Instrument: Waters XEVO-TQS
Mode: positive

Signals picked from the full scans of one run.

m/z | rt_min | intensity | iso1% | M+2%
188.491 | 4.96 | 9.8e7 | - | -
188.428 | 4.96 | 9.8e7 | - | -
282.309 | 4.96 | 8.4e7 | - | -
189.184 | 4.96 | 8.0e7 | - | -
188.365 | 4.96 | 7.9e7 | - | -
124.475 | 5.93 | 1.3e8 | - | -
124.538 | 5.93 | 1.3e8 | - | -
124.601 | 5.93 | 1.3e8 | - | -
124.916 | 5.93 | 1.3e8 | - | -
124.979 | 5.93 | 1.3e8 | - | -
125.105 | 5.93 | 1.3e8 | - | -
125.168 | 5.93 | 1.3e8 | - | -
125.042 | 5.93 | 1.3e8 | - | -
124.664 | 5.93 | 1.3e8 | - | -
124.727 | 5.93 | 1.3e8 | - | -
124.790 | 5.93 | 1.3e8 | - | -
124.853 | 5.93 | 1.3e8 | - | -
125.294 | 5.97 | 1.3e8 | - | -
125.231 | 5.97 | 1.3e8 | - | -
124.412 | 5.97 | 1.3e8 | - | -
125.357 | 5.97 | 9.1e7 | - | -
142.873 | 5.97 | 7.9e7 | - | -
142.999 | 5.97 | 7.8e7 | - | -
142.747 | 5.97 | 7.7e7 | - | -
142.936 | 5.97 | 7.7e7 | - | -
142.810 | 5.97 | 7.5e7 | - | -
142.684 | 5.97 | 7.4e7 | - | -
143.062 | 5.97 | 7.3e7 | - | -
143.125 | 5.97 | 7.3e7 | - | -
142.621 | 5.97 | 7.2e7 | - | -
142.558 | 5.97 | 7.0e7 | - | -
143.188 | 5.97 | 6.7e7 | - | -
124.349 | 5.97 | 6.0e7 | - | -
142.495 | 5.97 | 6.0e7 | - | -
143.251 | 5.97 | 5.2e7 | - | -
142.432 | 5.97 | 5.1e7 | - | -
174.881 | 6.10 | 1.1e8 | 17 | -
174.944 | 6.10 | 1.1e8 | - | -
175.007 | 6.10 | 1.1e8 | - | -
175.070 | 6.10 | 1.1e8 | - | -
